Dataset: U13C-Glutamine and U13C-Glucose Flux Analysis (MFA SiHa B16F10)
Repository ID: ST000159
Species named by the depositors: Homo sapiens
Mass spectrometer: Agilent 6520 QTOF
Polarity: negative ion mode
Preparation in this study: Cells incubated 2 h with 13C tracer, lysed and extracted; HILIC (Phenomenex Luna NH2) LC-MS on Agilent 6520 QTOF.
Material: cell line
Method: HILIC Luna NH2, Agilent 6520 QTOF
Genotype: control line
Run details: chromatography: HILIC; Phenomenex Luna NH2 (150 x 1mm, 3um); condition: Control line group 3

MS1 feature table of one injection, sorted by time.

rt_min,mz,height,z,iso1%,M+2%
3.65,152.040,1.2e3,-,-,-
3.67,289.279,2.3e3,-,-,-
3.67,354.244,1.4e3,-,-,-
3.67,352.224,1.2e3,-,-,-
3.67,312.291,1.2e3,-,-,-
3.67,643.438,1.1e3,-,-,-
3.67,320.142,1.1e3,-,-,-
3.68,489.316,3.1e3,-,-,-
3.68,339.325,1.6e3,-,-,-
3.68,404.137,1.3e3,-,-,-
3.68,392.290,1.2e3,-,-,-
3.68,457.310,1.1e3,-,-,-
3.70,377.234,3.6e3,-,-,-
3.70,295.267,2.5e3,-,-,-
3.70,380.257,1.8e3,-,-,-
3.70,71.015,1.5e3,-,-,-
3.70,502.297,1.5e3,-,-,-
3.70,407.151,1.3e3,-,-,-
3.72,765.546,3.4e3,-,-,-
3.72,227.097,3.3e3,-,-,-
3.72,735.521,2.8e3,-,-,-
3.72,493.338,2.3e3,1,41,-
3.72,558.211,2.1e3,-,-,-
3.72,804.558,1.8e3,-,-,-
3.72,770.524,1.8e3,-,-,-
3.72,271.229,1.6e3,-,-,-
3.72,241.076,1.3e3,-,-,-
3.72,243.070,1.3e3,-,-,-
3.72,487.301,1.1e3,-,-,-
3.72,835.600,1.1e3,-,-,-
3.73,214.092,3.1e3,-,-,-
3.73,291.286,2.3e3,-,-,-
3.73,792.554,1.6e3,-,-,-
3.73,380.252,1.5e3,-,-,-
3.73,813.560,1.3e3,-,-,-
3.75,860.610,3.5e3,-,-,-
3.75,461.310,1.9e3,-,-,-
3.75,287.271,1.9e3,-,-,-
3.75,486.286,1.5e3,-,-,-
3.77,463.325,2.2e3,-,-,-
3.77,277.217,1.9e3,-,-,-
3.77,466.325,1.8e3,-,-,-
3.77,170.080,1.4e3,-,-,-
3.77,741.522,1.2e3,-,-,-
3.77,262.258,1.1e3,-,-,-
3.77,710.484,1.1e3,-,-,-
3.78,265.266,3.2e3,-,-,-
3.78,465.314,2.3e3,-,-,-
3.78,376.144,1.7e3,-,-,-
3.78,188.014,1.5e3,-,-,-
3.78,226.078,1.2e3,-,-,-
3.78,481.318,1.2e3,-,-,-
3.80,369.121,3.3e3,-,-,-
3.80,834.604,3.2e3,-,-,-
3.80,304.051,2.8e3,-,-,-
3.80,440.309,1.7e3,-,-,-
3.80,143.035,1.6e3,-,-,-
3.80,199.074,1.4e3,-,-,-
3.80,714.507,1.4e3,-,-,-
3.80,821.560,1.3e3,-,-,-
3.80,767.556,1.3e3,-,-,-
3.82,435.296,1.4e3,-,-,-
3.83,356.174,1.9e3,-,-,-
3.83,739.527,1.7e3,-,-,-
3.83,861.609,1.3e3,-,-,-
3.83,741.542,1.2e3,1,63,-
3.83,320.145,1.1e3,-,-,-
3.85,463.320,1.4e3,-,-,-
3.85,349.203,1.2e3,-,-,-
3.87,284.155,1.9e3,-,-,-
3.87,300.202,1.7e3,-,-,-
3.87,724.512,1.6e3,-,-,-
3.87,368.119,1.6e3,-,-,-
3.87,660.459,1.5e3,-,-,-
3.88,756.547,3.3e3,-,-,-
3.88,537.317,2.3e3,-,-,-
3.88,740.538,1.6e3,-,-,-
3.88,199.077,1.5e3,-,-,-
3.88,298.246,1.3e3,-,-,-
3.88,436.294,1.2e3,-,-,-
3.88,813.568,1.1e3,-,-,-
3.90,442.319,2.9e3,-,-,-
3.90,299.120,2.6e3,-,-,-
3.90,180.062,2.4e3,-,-,-
3.90,352.219,1.7e3,-,-,-
3.92,262.253,1.2e3,-,-,-
3.93,439.299,3.5e3,-,-,-
3.93,371.146,2.2e3,-,-,-
3.93,821.580,1.8e3,-,-,-
3.93,839.572,1.3e3,-,-,-
3.95,499.377,1.8e3,-,-,-
3.95,286.104,1.2e3,-,-,-
3.95,864.578,1.1e3,-,-,-
3.97,228.205,2.9e3,-,-,-
3.97,161.045,2.3e3,-,-,-
3.97,366.108,1.7e3,-,-,-
3.97,235.226,1.6e3,-,-,-
3.97,271.222,1.2e3,-,-,-
3.97,299.252,1.2e3,-,-,-
3.98,231.215,1.9e3,-,-,-
3.98,225.183,1.8e3,-,-,-
3.98,255.087,1.2e3,-,-,-
3.98,389.129,1.1e3,-,-,-
3.98,229.142,1.1e3,-,-,-
4.00,482.173,2.2e3,-,-,-
4.00,233.221,2.0e3,-,-,-
4.00,226.018,1.7e3,-,-,-
4.00,101.025,1.4e3,-,-,-
4.00,403.139,1.2e3,-,-,-
4.00,533.289,1.1e3,-,-,-
4.02,303.227,2.4e3,-,-,-
4.02,515.307,2.2e3,-,-,-
4.02,535.303,2.0e3,-,-,-
4.02,555.273,1.9e3,-,-,-
4.02,704.576,1.8e3,1,42,-
4.02,413.284,1.3e3,-,-,-
4.03,515.310,2.0e3,-,-,-
4.03,436.174,2.0e3,-,-,-
4.03,740.544,1.7e3,-,-,-
4.03,217.039,1.4e3,-,-,-
4.03,733.521,1.4e3,-,-,-
4.05,829.637,3.7e3,-,-,-
4.05,304.048,3.3e3,-,-,-
4.05,512.301,3.0e3,-,-,-
4.05,284.143,1.7e3,-,-,-
4.05,226.075,1.6e3,-,-,-
4.05,270.149,1.3e3,-,-,-
4.05,831.634,1.1e3,-,-,-
4.07,507.273,2.6e3,-,-,-
4.07,298.150,1.8e3,-,-,-
4.07,343.165,1.7e3,-,-,-
4.07,267.232,1.1e3,-,-,-
4.07,186.080,1.1e3,-,-,-
4.08,213.185,2.2e3,-,-,-
4.08,804.569,2.2e3,-,-,-
4.08,243.063,2.0e3,-,-,-
4.08,229.206,1.3e3,-,-,-
4.08,92.122,1.3e3,-,-,-
4.08,891.589,1.2e3,-,-,-
4.10,847.600,2.8e3,-,-,-
4.10,830.641,2.2e3,-,-,-
4.10,277.141,2.2e3,-,-,-
4.10,367.357,2.0e3,-,-,-
4.12,882.523,2.8e3,-,-,-
4.12,712.490,2.5e3,-,-,-
4.12,225.185,2.3e3,-,-,-
4.12,815.608,2.0e3,-,-,-
4.12,482.273,1.9e3,-,-,-
4.12,455.294,1.5e3,-,-,-
4.12,508.278,1.1e3,-,-,-
4.13,211.078,3.9e3,-,-,-
4.13,110.045,3.8e3,-,-,-
4.13,90.020,1.8e3,-,-,-
4.13,235.227,1.5e3,-,-,-
4.15,910.555,3.3e3,-,-,-
4.15,288.053,2.6e3,-,-,-
4.15,371.152,2.3e3,-,-,-
4.15,465.167,1.9e3,-,-,-
4.15,91.032,1.8e3,-,-,-
4.15,475.134,1.7e3,-,-,-
4.15,572.221,1.5e3,-,-,-
4.15,907.538,1.2e3,1,72,-
4.17,767.557,1.6e3,-,-,-
4.18,187.085,3.4e3,-,-,-
4.18,909.557,2.8e3,-,-,-
4.18,290.045,1.7e3,-,-,-
4.18,740.538,1.3e3,-,-,-
4.18,713.496,1.2e3,-,-,-
4.20,814.557,2.8e3,-,-,-
4.20,831.509,2.2e3,1,60,-
4.20,117.037,2.1e3,-,-,-
4.20,299.258,1.9e3,-,-,-
4.20,258.153,1.2e3,-,-,-
4.20,901.556,1.1e3,-,-,-
4.20,489.294,1.1e3,-,-,-
4.22,573.215,2.4e3,-,-,-
4.22,898.583,1.7e3,-,-,-
4.22,806.496,1.6e3,-,-,-
4.22,563.228,1.3e3,-,-,-
4.22,444.231,1.1e3,-,-,-
4.23,482.281,2.4e3,-,-,-
4.23,136.015,2.0e3,-,-,-
4.23,572.216,1.8e3,-,-,-
4.23,188.987,1.5e3,-,-,-
4.23,404.138,1.4e3,-,-,-
4.23,432.144,1.2e3,-,-,-
4.25,912.564,3.3e3,-,-,-
4.25,811.516,2.7e3,-,-,-
4.25,151.041,2.6e3,-,-,-
4.25,166.059,1.6e3,-,-,-
4.25,225.183,1.5e3,-,-,-
4.25,114.030,1.3e3,-,-,-
4.25,428.183,1.2e3,-,-,-
4.27,433.146,2.7e3,-,-,-
4.27,193.056,2.7e3,-,-,-
4.27,896.578,2.0e3,-,-,-
4.27,827.577,1.7e3,-,-,-
4.27,824.541,1.3e3,1,61,-
4.27,813.533,1.1e3,-,-,-
4.27,444.237,1.1e3,-,-,-
